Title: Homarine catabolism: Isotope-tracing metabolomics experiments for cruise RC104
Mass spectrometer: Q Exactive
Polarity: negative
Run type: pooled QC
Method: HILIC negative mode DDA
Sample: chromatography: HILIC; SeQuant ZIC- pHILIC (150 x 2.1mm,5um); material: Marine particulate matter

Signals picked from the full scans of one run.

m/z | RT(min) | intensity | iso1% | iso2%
95.0602 | 2.71 | 1.4e4 | - | -
123.0552 | 2.73 | 9.7e4 | - | -
134.0348 | 2.73 | 9.7e4 | - | -
65.0132 | 2.73 | 8.4e4 | - | -
131.0352 | 2.73 | 8.3e4 | - | -
150.0663 | 2.73 | 7.8e4 | - | -
157.0511 | 2.73 | 7.2e4 | - | -
110.0347 | 2.73 | 6.9e4 | - | -
124.0505 | 2.73 | 6.8e4 | - | -
111.0551 | 2.73 | 6.8e4 | - | -
171.0669 | 2.73 | 6.4e4 | - | -
159.0667 | 2.73 | 5.9e4 | - | -
68.0129 | 2.73 | 5.8e4 | - | -
186.0777 | 2.73 | 5.7e4 | - | -
96.0554 | 2.73 | 5.2e4 | - | -
95.0238 | 2.73 | 5.2e4 | - | -
138.0662 | 2.73 | 5.1e4 | - | -
97.0395 | 2.73 | 5.0e4 | - | -
175.0618 | 2.73 | 4.8e4 | - | -
65.9973 | 2.73 | 4.0e4 | - | -
108.0555 | 2.73 | 3.8e4 | - | -
294.9034 | 2.73 | 2.8e4 | - | -
76.9868 | 2.73 | 2.6e4 | - | -
138.0298 | 2.73 | 2.3e4 | - | -
123.0188 | 2.73 | 2.3e4 | - | -
150.0299 | 2.73 | 1.9e4 | - | -
210.0779 | 2.73 | 1.9e4 | - | -
69.0081 | 2.73 | 1.8e4 | - | -
120.0192 | 2.73 | 1.7e4 | - | -
151.0615 | 2.73 | 1.7e4 | - | -
133.0590 | 2.73 | 1.7e4 | - | -
200.0934 | 2.73 | 1.6e4 | - | -
158.0714 | 2.73 | 1.6e4 | - | -
174.0776 | 2.73 | 1.5e4 | - | -
158.0463 | 2.73 | 1.5e4 | - | -
225.0888 | 2.73 | 1.5e4 | - | -
84.0191 | 2.73 | 1.5e4 | - | -
86.0234 | 2.75 | 6.7e4 | - | -
114.0185 | 2.75 | 3.1e4 | - | -
173.0825 | 2.75 | 3.1e4 | - | -
94.0286 | 2.75 | 2.8e4 | - | -
133.0859 | 2.75 | 1.6e4 | - | -
104.0242 | 2.75 | 1.6e4 | - | -
101.0344 | 2.75 | 1.6e4 | - | -
61.0035 | 2.75 | 1.5e4 | - | -
61.0260 | 2.75 | 1.5e4 | - | -
250.0365 | 2.75 | 1.4e4 | - | -
244.9055 | 2.77 | 2.5e4 | - | -
173.0455 | 2.77 | 1.5e4 | - | -
114.9005 | 2.77 | 1.4e4 | - | -
113.0232 | 2.80 | 4.1e4 | - | -
74.9925 | 2.80 | 3.2e4 | - | -
67.0289 | 2.80 | 1.7e4 | - | -
61.0009 | 2.82 | 7.0e4 | - | -
109.0094 | 2.82 | 4.9e4 | - | -
212.1330 | 2.82 | 2.9e4 | - | -
61.0200 | 2.82 | 1.4e4 | - | -
105.0545 | 2.82 | 1.3e4 | - | -
157.0510 | 2.87 | 4.4e4 | - | -
146.0350 | 2.87 | 2.5e4 | - | -
154.9976 | 2.87 | 1.4e4 | - | -
156.0557 | 2.87 | 1.4e4 | - | -
212.8729 | 2.89 | 4.7e4 | - | -
211.2803 | 2.89 | 4.3e4 | - | -
95.0238 | 2.89 | 4.3e4 | - | -
61.0166 | 2.89 | 3.6e4 | - | -
334.8960 | 2.89 | 1.5e4 | - | -
61.0029 | 2.89 | 1.3e4 | - | -
162.9020 | 2.91 | 1.6e4 | - | -
125.0345 | 2.93 | 1.0e5 | 9 | -
132.8668 | 2.93 | 1.5e4 | - | -
189.0173 | 2.93 | 1.4e4 | - | -
159.0667 | 2.95 | 3.3e4 | - | -
304.0786 | 2.95 | 1.5e4 | - | -
194.9390 | 2.95 | 1.5e4 | - | -
120.0555 | 2.97 | 7.1e4 | - | -
107.0368 | 2.97 | 1.8e4 | - | -
135.0348 | 2.99 | 1.3e4 | - | -
212.1229 | 3.02 | 1.6e4 | - | -
310.8776 | 3.02 | 1.5e4 | - | -
128.0342 | 3.04 | 1.4e4 | - | -
152.9853 | 3.06 | 3.3e4 | - | -
61.9981 | 3.09 | 2.8e4 | - | -
156.9955 | 3.09 | 1.8e4 | - | -
95.0602 | 3.09 | 1.3e4 | - | -
121.0283 | 3.11 | 9.7e4 | - | -
61.1148 | 3.11 | 8.8e4 | - | -
211.2805 | 3.11 | 4.5e4 | - | -
212.0188 | 3.11 | 3.1e4 | - | -
61.0361 | 3.13 | 3.8e4 | - | -
167.0568 | 3.19 | 3.1e4 | - | -
182.9305 | 3.19 | 1.3e4 | - | -
173.0453 | 3.19 | 1.3e4 | - | -
61.0140 | 3.19 | 1.2e4 | - | -
182.0121 | 3.21 | 1.9e4 | - | -
236.1245 | 3.21 | 1.8e4 | - | -
159.1017 | 3.21 | 1.4e4 | - | -
96.9588 | 3.24 | 1.0e5 | - | -
91.0208 | 3.24 | 5.9e4 | - | -
204.9125 | 3.24 | 4.1e4 | - | -
245.0664 | 3.24 | 3.1e4 | - | -
126.9860 | 3.24 | 1.7e4 | - | -
198.9537 | 3.24 | 1.4e4 | - | -
125.8983 | 3.24 | 1.3e4 | - | -
172.0620 | 3.26 | 1.4e4 | - | -
136.0505 | 3.32 | 7.4e4 | - | -
133.0509 | 3.32 | 5.0e4 | - | -
122.0348 | 3.32 | 4.5e4 | - | -
159.0667 | 3.32 | 4.1e4 | - | -
171.0666 | 3.32 | 4.0e4 | - | -
144.0556 | 3.32 | 3.1e4 | - | -
96.0554 | 3.32 | 3.0e4 | - | -
152.0455 | 3.32 | 1.6e4 | - | -
146.0350 | 3.32 | 1.5e4 | - | -
198.0780 | 3.32 | 1.5e4 | - | -
161.0823 | 3.32 | 1.5e4 | - | -
133.0589 | 3.32 | 1.4e4 | - | -
127.0502 | 3.32 | 1.4e4 | - | -
250.0364 | 3.32 | 1.4e4 | - | -
141.0003 | 3.35 | 7.1e4 | - | -
265.1292 | 3.35 | 2.2e4 | - | -
65.0132 | 3.39 | 5.8e4 | - | -
145.0509 | 3.39 | 4.8e4 | - | -
74.0234 | 3.39 | 1.8e4 | - | -
162.0776 | 3.39 | 1.6e4 | - | -
160.0143 | 3.39 | 1.6e4 | - | -
69.0081 | 3.39 | 1.2e4 | - | -
127.0025 | 3.41 | 3.3e4 | - | -
273.9169 | 3.41 | 1.7e4 | - | -
141.0546 | 3.41 | 1.3e4 | - | -
61.0167 | 3.44 | 6.0e4 | - | -
148.0506 | 3.46 | 6.4e4 | - | -
111.0551 | 3.46 | 6.3e4 | - | -
163.0616 | 3.46 | 5.2e4 | - | -
108.0191 | 3.46 | 3.4e4 | - | -
157.0510 | 3.46 | 3.1e4 | - | -
149.0459 | 3.46 | 2.3e4 | - | -
173.0825 | 3.46 | 2.3e4 | - | -
312.0111 | 3.46 | 1.6e4 | - | -
161.0460 | 3.46 | 1.5e4 | - | -
98.0347 | 3.46 | 1.5e4 | - | -
164.0455 | 3.46 | 1.4e4 | - | -
71.0125 | 3.46 | 1.3e4 | - | -
110.0235 | 3.46 | 1.2e4 | - | -
92.0241 | 3.48 | 1.0e5 | - | -
131.0351 | 3.48 | 4.1e4 | - | -
235.9533 | 3.48 | 1.6e4 | - | -
250.0366 | 3.48 | 1.3e4 | - | -
184.0066 | 3.48 | 1.3e4 | - | -
126.9518 | 3.48 | 1.2e4 | - | -
138.0298 | 3.51 | 1.4e4 | - | -
158.0894 | 3.51 | 1.3e4 | - | -
121.0283 | 3.52 | 4.6e4 | - | -
85.9983 | 3.52 | 1.4e4 | - | -
61.0165 | 3.57 | 3.7e4 | - | -
117.0182 | 3.59 | 1.3e4 | - | -
137.9040 | 3.61 | 1.5e4 | - | -
265.1572 | 3.61 | 1.5e4 | - | -
196.9099 | 3.64 | 4.1e4 | - | -
145.0509 | 3.66 | 9.0e4 | - | -
201.1239 | 3.66 | 2.8e4 | - | -
147.0664 | 3.66 | 2.5e4 | - | -
141.0003 | 3.68 | 6.9e4 | - | -
125.8989 | 3.68 | 1.6e4 | - | -
133.9906 | 3.71 | 9.8e4 | - | -
61.0167 | 3.71 | 4.6e4 | - | -
211.2801 | 3.71 | 3.9e4 | - | -
112.9844 | 3.71 | 2.8e4 | - | -
189.0765 | 3.71 | 1.6e4 | - | -
297.1529 | 3.71 | 1.4e4 | - | -
212.0188 | 3.73 | 3.0e4 | - | -
89.0132 | 3.73 | 1.3e4 | - | -
153.0183 | 3.74 | 1.6e4 | - | -
212.1307 | 3.77 | 4.1e4 | - | -
211.0665 | 3.77 | 1.4e4 | - | -
294.1790 | 3.77 | 1.3e4 | - | -
61.1148 | 3.79 | 8.7e4 | - | -
211.2804 | 3.79 | 4.8e4 | - | -
212.1234 | 3.79 | 1.9e4 | - | -
145.9697 | 3.79 | 1.7e4 | - | -
148.0506 | 3.86 | 4.1e4 | - | -
99.0439 | 3.88 | 1.4e4 | - | -
133.0508 | 3.91 | 5.6e4 | - | -
65.0132 | 3.91 | 5.1e4 | - | -
138.0662 | 3.91 | 3.5e4 | - | -
117.0545 | 3.91 | 1.5e4 | - | -
143.0340 | 3.91 | 1.5e4 | - | -
74.0235 | 3.91 | 1.4e4 | - | -
61.0037 | 3.91 | 1.2e4 | - | -
61.0157 | 3.93 | 4.9e4 | - | -
131.0352 | 3.93 | 4.4e4 | - | -
118.0399 | 3.93 | 4.1e4 | - | -
171.0667 | 3.93 | 3.9e4 | - | -
157.0511 | 3.93 | 3.0e4 | - | -
147.0665 | 3.93 | 2.9e4 | - | -
212.0258 | 3.93 | 1.8e4 | - | -
198.0781 | 3.93 | 1.4e4 | - | -
95.0602 | 3.93 | 1.3e4 | - | -
136.9903 | 3.95 | 5.5e4 | - | -
82.0479 | 3.96 | 2.3e4 | - | -
116.0242 | 3.96 | 2.1e4 | - | -
134.0713 | 3.96 | 2.1e4 | - | -
172.0618 | 3.96 | 1.7e4 | - | -
127.0502 | 3.96 | 1.2e4 | - | -
138.9404 | 3.98 | 1.9e4 | - | -
125.8990 | 3.98 | 1.2e4 | - | -
215.0554 | 4.01 | 2.9e4 | - | -
129.0546 | 4.03 | 3.2e4 | - | -
61.0141 | 4.03 | 2.3e4 | - | -
173.0447 | 4.03 | 2.2e4 | - | -
145.0132 | 4.03 | 1.4e4 | - | -
61.0163 | 4.05 | 5.4e4 | - | -
186.1129 | 4.05 | 4.7e4 | - | -
234.0696 | 4.05 | 2.4e4 | - | -
61.0256 | 4.05 | 2.1e4 | - | -
160.0507 | 4.05 | 1.3e4 | - | -
294.1792 | 4.08 | 1.9e4 | - | -
61.0201 | 4.08 | 1.5e4 | - | -
98.9325 | 4.08 | 1.4e4 | - | -
95.9844 | 4.08 | 1.3e4 | - | -
111.0188 | 4.10 | 4.4e4 | - | -
61.0167 | 4.10 | 3.6e4 | - | -
127.0389 | 4.10 | 1.5e4 | - | -
119.0603 | 4.10 | 1.3e4 | - | -
178.0172 | 4.12 | 1.9e4 | - | -
191.0553 | 4.12 | 1.2e4 | - | -
148.9234 | 4.14 | 2.9e4 | - | -
212.8728 | 4.16 | 4.7e4 | - | -
212.1316 | 4.16 | 4.1e4 | - | -
265.1575 | 4.16 | 1.4e4 | - | -
474.2856 | 4.16 | 1.2e4 | - | -
61.0169 | 4.18 | 6.3e4 | - | -
68.0129 | 4.18 | 3.7e4 | - | -
206.0462 | 4.18 | 3.0e4 | - | -
150.9213 | 4.18 | 2.8e4 | - | -
231.1346 | 4.18 | 2.0e4 | - | -
248.9730 | 4.18 | 1.9e4 | - | -
211.9112 | 4.18 | 1.7e4 | - | -
289.0929 | 4.18 | 1.7e4 | - | -
258.9210 | 4.18 | 1.5e4 | - | -
85.9983 | 4.18 | 1.3e4 | - | -
104.9268 | 4.21 | 3.4e4 | - | -
61.9980 | 4.21 | 2.9e4 | - | -
134.8640 | 4.21 | 1.3e4 | - | -
93.0445 | 4.23 | 1.2e5 | - | -
355.1873 | 4.23 | 1.9e4 | - | -
96.9762 | 4.25 | 6.7e4 | - | -
212.2370 | 4.25 | 1.9e4 | - | -
211.0620 | 4.25 | 1.5e4 | - | -
156.9955 | 4.25 | 1.3e4 | - | -
63.9913 | 4.30 | 1.5e4 | - | -
172.0621 | 4.32 | 1.8e4 | - | -
211.2804 | 4.36 | 4.7e4 | - | -
212.0173 | 4.36 | 3.7e4 | - | -
112.9703 | 4.36 | 1.5e4 | - | -
297.1529 | 4.36 | 1.5e4 | - | -
198.0781 | 4.36 | 1.5e4 | - | -
133.9436 | 4.36 | 1.4e4 | - | -
115.0025 | 4.36 | 1.3e4 | - | -
125.8986 | 4.36 | 1.2e4 | - | -
147.0666 | 4.38 | 3.0e4 | - | -
135.0553 | 4.38 | 1.6e4 | - | -
334.8961 | 4.43 | 1.3e4 | - | -
61.0008 | 4.45 | 1.2e5 | - | -
61.0254 | 4.45 | 1.6e4 | - | -
84.9499 | 4.47 | 8.0e4 | - | -
172.9571 | 4.47 | 4.4e4 | - | -
167.9309 | 4.47 | 2.9e4 | - | -
294.1792 | 4.47 | 1.5e4 | - | -
312.0113 | 4.47 | 1.3e4 | - | -
200.0019 | 4.47 | 1.3e4 | - | -
74.0235 | 4.47 | 1.2e4 | - | -
121.0283 | 4.50 | 2.9e4 | - | -
160.0143 | 4.50 | 1.2e4 | - | -
61.0361 | 4.52 | 4.0e4 | - | -
160.9716 | 4.52 | 1.7e4 | - | -
173.0824 | 4.52 | 1.5e4 | - | -
141.0004 | 4.55 | 7.0e4 | - | -
122.0236 | 4.55 | 6.9e4 | - | -
145.0509 | 4.55 | 6.5e4 | - | -
80.0105 | 4.55 | 5.5e4 | - | -
133.0509 | 4.55 | 3.2e4 | - | -
159.0666 | 4.55 | 2.1e4 | - | -
160.9485 | 4.55 | 1.8e4 | - | -
115.0056 | 4.55 | 1.5e4 | - | -
65.0133 | 4.57 | 5.0e4 | - | -
170.9961 | 4.57 | 1.5e4 | - | -
159.0290 | 4.57 | 1.4e4 | - | -
143.0703 | 4.59 | 8.7e4 | - | -
211.2804 | 4.59 | 4.6e4 | - | -
61.0364 | 4.59 | 2.3e4 | - | -
61.0016 | 4.59 | 1.6e4 | - | -
101.0344 | 4.59 | 1.5e4 | - | -
187.1081 | 4.63 | 2.8e4 | - | -
125.8992 | 4.63 | 1.5e4 | - | -
94.9917 | 4.63 | 1.4e4 | - | -
153.0547 | 4.63 | 1.2e4 | - | -
155.0010 | 4.65 | 3.6e4 | - | -
212.1324 | 4.67 | 3.4e4 | - | -
103.0388 | 4.70 | 2.0e4 | - | -
188.0920 | 4.70 | 1.2e4 | - | -
61.0169 | 4.72 | 5.6e4 | - | -
207.0884 | 4.72 | 3.7e4 | - | -
212.2367 | 4.72 | 1.7e4 | - | -
212.0183 | 4.75 | 4.0e4 | - | -
211.2805 | 4.76 | 4.3e4 | - | -
61.0193 | 4.76 | 1.7e4 | - | -
132.8668 | 4.78 | 1.5e4 | - | -
145.0509 | 4.80 | 5.8e4 | - | -
123.0188 | 4.80 | 2.0e4 | - | -
198.9538 | 4.80 | 1.2e4 | - | -
146.0349 | 4.83 | 1.4e4 | - | -
133.9436 | 4.83 | 1.4e4 | - | -
61.0008 | 4.85 | 1.1e5 | - | -
129.0546 | 4.85 | 2.8e4 | - | -
212.1228 | 4.85 | 1.8e4 | - | -
87.0075 | 4.87 | 1.1e5 | - | -
101.0595 | 4.87 | 5.1e4 | - | -
65.9973 | 4.87 | 3.2e4 | - | -
357.0617 | 4.87 | 1.2e4 | - | -
92.0241 | 4.89 | 7.6e4 | - | -
111.0552 | 4.89 | 4.3e4 | - | -
65.0133 | 4.89 | 4.0e4 | - | -
131.0352 | 4.89 | 3.9e4 | - | -
124.0505 | 4.89 | 3.6e4 | - | -
213.0114 | 4.89 | 3.3e4 | - | -
97.0395 | 4.89 | 3.2e4 | - | -
107.0238 | 4.89 | 3.1e4 | - | -
147.0666 | 4.89 | 2.8e4 | - | -
146.0714 | 4.89 | 2.1e4 | - | -
173.0825 | 4.89 | 1.6e4 | - | -
135.0665 | 4.89 | 1.5e4 | - | -
157.0107 | 4.92 | 1.5e4 | - | -
178.0263 | 4.92 | 1.4e4 | - | -
117.0183 | 4.92 | 1.3e4 | - | -
125.8990 | 4.94 | 1.2e4 | - | -
61.0005 | 4.96 | 1.1e5 | - | -
145.0510 | 4.96 | 9.0e4 | - | -
139.0060 | 4.96 | 2.8e4 | - | -
61.9981 | 4.96 | 2.6e4 | - | -
217.1188 | 4.96 | 2.1e4 | - | -
149.0458 | 4.96 | 2.1e4 | - | -
95.9789 | 4.98 | 1.0e5 | - | -
207.0659 | 4.98 | 6.3e4 | - | -
115.0389 | 5.00 | 8.4e4 | - | -
156.9955 | 5.00 | 1.7e4 | - | -
211.9118 | 5.03 | 1.7e4 | - | -
248.9731 | 5.03 | 1.6e4 | - | -
152.0377 | 5.05 | 2.8e4 | - | -
136.0465 | 5.07 | 1.5e4 | - | -
124.0005 | 5.07 | 1.3e4 | - | -
163.0755 | 5.07 | 1.2e4 | - | -
212.1308 | 5.11 | 3.7e4 | - | -
154.9464 | 5.11 | 1.9e4 | - | -
95.9844 | 5.11 | 1.3e4 | - | -
212.0943 | 5.14 | 1.1e5 | - | -
121.0396 | 5.14 | 1.5e4 | - | -
176.8425 | 5.14 | 1.2e4 | - | -
334.8960 | 5.16 | 1.6e4 | - | -
108.9953 | 5.16 | 1.6e4 | - | -
265.1574 | 5.16 | 1.3e4 | - | -
145.0509 | 5.17 | 9.7e4 | - | -
141.0003 | 5.17 | 7.0e4 | - | -
107.0432 | 5.17 | 5.6e4 | - | -
131.0352 | 5.17 | 4.6e4 | - | -
135.0431 | 5.17 | 4.4e4 | - | -
171.0668 | 5.17 | 4.2e4 | - | -
197.0423 | 5.17 | 3.1e4 | - | -
108.0555 | 5.17 | 2.7e4 | - | -
177.0774 | 5.17 | 2.2e4 | - | -
173.0825 | 5.17 | 1.9e4 | - | -
175.0618 | 5.17 | 1.6e4 | - | -
161.0823 | 5.17 | 1.3e4 | - | -
119.0603 | 5.17 | 1.3e4 | - | -
121.0283 | 5.20 | 2.7e4 | - | -
212.0547 | 5.24 | 1.1e5 | - | -
94.9918 | 5.24 | 1.4e4 | - | -
61.0205 | 5.24 | 1.4e4 | - | -
93.0001 | 5.26 | 7.4e4 | - | -
194.9391 | 5.26 | 1.6e4 | - | -
212.2375 | 5.29 | 1.5e4 | - | -
107.9329 | 5.29 | 1.4e4 | - | -
250.0365 | 5.29 | 1.4e4 | - | -
61.0169 | 5.31 | 4.2e4 | - | -
131.0348 | 5.31 | 1.8e4 | - | -
74.0235 | 5.31 | 1.3e4 | - | -
211.2802 | 5.33 | 5.1e4 | - | -
65.0132 | 5.33 | 4.7e4 | - | -
110.0348 | 5.33 | 3.4e4 | - | -
298.9134 | 5.33 | 1.4e4 | - | -
148.0506 | 5.35 | 5.3e4 | - | -
111.0551 | 5.35 | 5.2e4 | - | -
121.0508 | 5.35 | 5.2e4 | - | -
136.0505 | 5.35 | 4.1e4 | - | -
131.0352 | 5.35 | 3.5e4 | - | -
135.0666 | 5.35 | 1.5e4 | - | -
61.0022 | 5.37 | 2.2e4 | - | -
211.9120 | 5.37 | 1.4e4 | - | -
310.8776 | 5.37 | 1.3e4 | - | -
139.9745 | 5.41 | 2.0e4 | - | -
